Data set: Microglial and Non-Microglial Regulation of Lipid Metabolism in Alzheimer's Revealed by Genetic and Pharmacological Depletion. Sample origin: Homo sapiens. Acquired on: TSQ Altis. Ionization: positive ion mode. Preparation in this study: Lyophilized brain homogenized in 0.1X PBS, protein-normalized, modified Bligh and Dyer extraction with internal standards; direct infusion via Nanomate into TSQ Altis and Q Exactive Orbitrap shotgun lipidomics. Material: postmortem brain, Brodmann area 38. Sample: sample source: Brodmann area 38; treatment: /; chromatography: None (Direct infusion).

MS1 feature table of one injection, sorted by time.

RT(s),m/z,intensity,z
369,988.1,1.4e5,-
370,687.5,2.0e5,-
370,668.8,1.9e5,-
370,977.5,1.9e5,-
370,893.2,1.8e5,-
370,989.3,1.7e5,-
370,907.4,1.6e5,-
370,702.6,1.6e5,-
370,975.6,1.6e5,-
370,935.1,1.3e5,-
370,917.2,2.0e5,-
370,705.1,1.9e5,-
370,744.4,1.7e5,-
370,960.5,1.6e5,-
370,881.7,1.5e5,-
371,961.4,1.8e5,-
371,954.4,1.6e5,-
372,880.9,1.7e5,-
372,970.2,1.6e5,-
373,987.6,1.9e5,-
373,902.2,1.5e5,-
374,827.3,2.0e5,-
374,933.2,2.0e5,-
374,935.7,2.0e5,-
374,867.7,1.7e5,-
374,981.4,1.7e5,-
374,852.9,1.5e5,-
374,608.7,2.0e5,-
374,941.8,2.0e5,-
375,879.2,2.0e5,-
375,937.4,2.0e5,-
375,963.1,1.8e5,-
375,983.3,1.5e5,-
375,988.9,1.5e5,-
376,997.4,1.9e5,-
376,864.2,1.9e5,-
376,988.5,1.9e5,-
376,995.9,1.8e5,-
377,954.9,1.9e5,1
377,934.3,1.8e5,-
